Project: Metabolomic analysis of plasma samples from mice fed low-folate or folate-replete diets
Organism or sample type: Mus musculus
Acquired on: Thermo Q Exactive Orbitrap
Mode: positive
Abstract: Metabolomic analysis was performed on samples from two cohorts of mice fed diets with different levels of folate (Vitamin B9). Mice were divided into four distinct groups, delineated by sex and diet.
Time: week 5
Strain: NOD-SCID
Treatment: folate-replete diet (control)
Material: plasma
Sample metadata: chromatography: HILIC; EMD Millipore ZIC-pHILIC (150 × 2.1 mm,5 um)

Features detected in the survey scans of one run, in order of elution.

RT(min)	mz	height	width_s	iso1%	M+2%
27.40	1089.276	8.5e4	2	-	-
27.40	1045.520	6.0e4	2	-	-
27.41	1074.378	6.5e4	2	-	-
27.41	1096.635	5.9e4	2	-	-
27.41	1080.105	5.5e4	4	-	-
27.41	1087.185	6.0e4	2	-	-
27.41	1092.159	5.7e4	3	-	-
27.42	1090.757	6.4e4	3	-	-
27.43	1074.839	5.2e4	3	-	-
27.44	1092.845	9.4e4	2	-	-
27.44	1089.153	1.1e5	2	-	-
27.44	1065.416	5.4e4	3	-	-
27.45	1091.660	1.5e5	3	-	-
27.45	1091.411	1.1e5	3	-	-
27.45	1081.276	1.2e5	1	-	-
27.45	1054.295	7.3e4	2	-	-
27.45	1061.985	6.9e4	2	-	-
27.45	1056.961	5.1e4	2	-	-
27.46	1062.056	7.8e4	2	-	-
27.46	1038.887	5.6e4	3	-	-
27.46	1074.093	7.6e4	2	-	-
27.46	1092.404	6.6e4	2	-	-
27.46	1080.893	6.4e4	2	-	-
27.46	1099.409	6.0e4	2	-	-
27.46	1077.581	5.8e4	2	-	-
27.47	1061.313	9.7e4	1	-	-
27.47	1061.254	7.1e4	2	-	-
27.47	1046.488	5.5e4	2	-	-
27.47	1089.281	1.3e5	8	91	-
27.47	1065.387	6.7e4	3	-	-
27.47	1089.028	6.3e4	6	-	-
27.47	1095.156	5.6e4	6	-	-
27.47	1095.843	5.1e4	4	-	-
27.48	1090.031	8.1e4	3	53	-
27.48	1087.237	6.0e4	2	-	-
27.48	1044.627	7.3e4	3	-	-
27.48	1084.547	6.8e4	2	-	-
27.49	1055.317	5.2e4	1	-	-
27.49	1092.033	1.2e5	5	-	-
27.49	1073.350	6.1e4	3	-	-
27.49	1077.334	6.0e4	2	-	-
27.49	1057.585	5.4e4	3	-	-
27.49	1080.364	5.1e4	1	-	-
27.49	1077.007	6.3e4	2	-	-
27.50	1062.439	7.4e4	2	-	-
27.50	1066.394	6.1e4	3	-	-
27.50	1033.281	5.3e4	3	-	-
27.50	1065.924	8.9e4	2	-	-
27.50	1062.792	8.4e4	2	-	-
27.50	1092.158	7.5e4	5	-	-
27.51	1048.606	8.4e4	2	-	-
27.51	1016.958	8.0e4	2	-	-
27.51	1095.041	6.8e4	2	-	-
27.51	1087.137	6.2e4	3	-	-
27.51	1047.603	5.2e4	5	-	-
27.51	1092.276	1.1e5	1	-	-
27.51	1088.673	6.8e4	2	-	-
27.52	1064.242	7.4e4	2	-	-
27.52	1072.746	6.8e4	2	-	-
27.52	1061.015	5.9e4	3	-	-
27.52	1093.229	9.7e4	2	-	-
27.52	1095.649	5.8e4	2	-	-
27.52	1089.149	5.6e4	2	-	-
27.53	1055.537	1.1e5	1	-	-
27.53	1086.793	7.9e4	2	-	-
27.53	1055.263	6.1e4	2	-	-
27.53	1084.666	1.3e5	2	-	-
27.53	1092.527	9.5e4	2	-	-
27.53	1039.017	8.5e4	5	-	-
27.53	1097.102	7.2e4	4	-	-
27.53	1037.411	5.3e4	2	-	-
27.53	1044.444	8.1e4	2	-	-
27.53	1085.500	8.0e4	3	-	-
27.53	1053.649	7.4e4	2	-	-
27.53	1020.898	7.2e4	3	-	-
27.53	1087.949	6.8e4	2	-	-
27.53	1064.947	5.6e4	2	-	-
27.54	1098.118	9.3e4	1	-	-
27.54	1077.349	8.6e4	1	-	-
27.54	1081.697	8.3e4	3	-	-
27.54	1045.950	7.2e4	5	-	-
27.54	1045.161	5.5e4	2	-	-
27.54	1091.908	1.6e5	1	-	-
27.54	1018.929	1.1e5	3	-	-
27.54	1011.931	1.1e5	3	-	-
27.54	1041.819	8.9e4	2	128	-
27.55	1072.915	8.8e4	2	-	-
27.55	1064.766	8.6e4	3	-	-
27.55	1081.854	6.5e4	2	-	-
27.55	1094.563	6.0e4	2	-	-
27.55	1043.542	6.7e4	2	-	-
27.55	1088.835	6.5e4	2	-	-
27.55	1049.005	5.4e4	2	-	-
27.56	1042.016	1.4e5	5	-	-
27.56	1041.948	1.2e5	6	-	-
27.56	1063.089	8.5e4	2	-	-
27.56	1090.473	7.5e4	2	-	-
27.56	1059.766	6.1e4	3	-	-
27.56	1062.557	1.8e5	2	-	-
27.56	1061.916	1.4e5	2	-	-
27.56	1082.847	5.3e4	2	-	-
27.57	1056.452	9.3e4	3	-	-
27.57	1097.481	6.8e4	3	-	-
27.57	1066.562	6.0e4	2	-	-
27.57	1073.405	5.9e4	2	-	-
27.57	1021.564	7.0e4	3	-	-
27.57	1077.154	6.3e4	2	-	-
27.57	1058.176	6.0e4	3	-	-
27.57	1074.494	5.6e4	2	-	-
27.57	1091.660	1.6e5	3	-	-
27.57	1091.536	1.1e5	9	-	-
27.57	1050.224	1.0e5	2	-	-
27.57	1058.485	8.9e4	2	-	-
27.57	1095.031	7.4e4	3	-	-
27.57	1038.003	6.0e4	2	-	-
27.58	1085.356	1.1e5	2	-	-
27.58	1091.155	7.1e4	2	-	-
27.59	1061.842	1.1e5	2	-	-
27.59	1074.133	5.5e4	2	-	-
27.59	1062.128	6.9e4	3	-	-
27.59	1068.913	6.9e4	2	-	-
27.59	1057.186	5.6e4	3	-	-
27.59	1081.788	5.3e4	2	-	-
27.60	1037.077	9.0e4	2	-	-
27.60	1013.982	6.9e4	2	-	-
27.60	1074.905	6.2e4	2	-	-
27.60	1059.114	5.5e4	3	-	-
27.60	1089.406	1.2e5	9	-	-
27.60	1092.403	9.4e4	5	-	-
27.60	1065.559	7.5e4	2	-	-
27.61	1073.607	1.1e5	2	-	-
27.61	1083.770	5.7e4	2	-	-
27.61	1089.029	5.5e4	2	-	-
27.61	1042.083	1.5e5	4	-	-
27.61	1092.155	1.1e5	2	-	-
27.61	1008.469	8.2e4	2	-	-
27.61	1084.741	7.1e4	3	-	-
27.61	1041.025	6.2e4	2	-	-
27.61	1059.262	5.3e4	3	-	-
27.61	1095.284	1.1e5	3	-	-
27.61	1087.784	8.8e4	2	-	-
27.62	1041.882	1.3e5	2	-	-
27.62	1061.916	1.1e5	3	-	-
27.62	1096.921	7.0e4	4	-	-
27.62	1080.106	6.3e4	2	-	-
27.62	1089.657	2.0e5	2	-	-
27.62	1089.913	1.8e5	2	-	-
27.62	1091.282	8.6e4	2	135	-
27.62	1088.569	8.0e4	3	-	-
27.62	1078.045	7.8e4	3	-	-
27.62	1020.349	7.3e4	3	-	-
27.62	1085.766	6.8e4	2	-	-
27.62	1075.006	5.6e4	2	-	-
27.62	1093.049	5.1e4	3	-	-
27.63	1006.786	7.7e4	2	-	-
27.63	1096.476	6.9e4	2	-	-
27.63	1089.532	1.7e5	6	-	-
27.63	1089.782	8.9e4	6	-	-
27.63	1085.067	7.9e4	3	-	-
27.63	1057.967	6.6e4	3	-	-
27.64	1075.848	7.4e4	3	-	-
27.64	1047.750	5.6e4	2	-	-
27.64	1042.903	5.4e4	2	-	-
27.64	1049.420	1.3e5	2	-	-
27.64	1091.032	9.4e4	2	-	-
27.64	1039.203	6.9e4	2	-	-
27.64	1088.671	6.8e4	2	-	-
27.64	1067.138	5.7e4	2	131	-
27.64	1033.646	5.5e4	3	-	-
27.65	1075.421	9.0e4	2	-	-
27.65	1061.987	7.9e4	3	-	-
27.65	1091.918	7.2e4	4	-	-
27.65	1033.070	6.0e4	3	-	-
27.65	1036.188	5.3e4	2	-	-
27.65	1053.779	6.5e4	3	-	-
27.65	1086.217	6.2e4	2	-	-
27.65	1074.905	7.5e4	2	-	-
27.65	1058.537	5.3e4	2	-	-
27.66	1095.629	1.2e5	1	-	-
27.66	1074.707	9.6e4	3	-	-
27.66	1065.434	7.8e4	2	-	-
27.66	1087.508	6.7e4	2	-	-
27.66	1072.916	6.6e4	3	-	-
27.66	1068.100	5.8e4	3	-	-
27.66	1042.282	1.3e5	2	-	-
27.66	1087.148	7.5e4	2	-	-
27.67	1058.398	1.1e5	1	-	-
27.67	1084.698	7.0e4	2	-	-
27.67	1034.429	5.8e4	3	-	-
27.68	1066.360	7.0e4	3	-	-
27.68	1079.008	5.2e4	2	-	-
27.68	1050.066	9.5e4	2	-	-
27.68	1044.270	6.5e4	4	-	-
27.68	1017.262	5.9e4	2	-	-
27.69	1083.785	6.3e4	2	-	-
27.69	1065.523	5.4e4	3	-	-
27.69	1067.849	5.9e4	3	-	-
27.69	1092.409	5.6e4	3	-	-
27.69	1082.726	6.1e4	2	-	-
27.70	1095.016	6.5e4	2	-	-
27.71	1071.505	5.3e4	2	-	-
27.71	1089.785	5.4e4	5	-	-
27.71	1085.922	5.2e4	2	-	-
27.72	1034.567	7.7e4	1	-	-
27.72	1054.484	6.2e4	1	-	-
27.72	1034.904	5.8e4	1	-	-
27.72	1031.728	5.2e4	2	-	-
27.73	1056.540	5.2e4	2	-	-
27.74	1066.259	6.4e4	2	-	-
27.75	1081.655	6.4e4	3	-	-
27.76	1041.810	5.9e4	1	-	-
27.79	1042.686	6.0e4	2	-	-
27.80	1043.517	5.7e4	1	-	-
27.80	1040.871	5.8e4	1	-	-
27.82	1085.214	6.2e4	2	-	-
27.83	1074.625	5.5e4	2	-	-
27.86	1061.913	5.1e4	2	-	-
27.89	1091.658	5.2e4	1	-	-
27.90	1042.355	5.7e4	1	-	-
27.93	1041.531	5.4e4	2	-	-
27.94	1062.204	5.2e4	2	-	-
28.41	1089.407	5.7e4	2	-	-
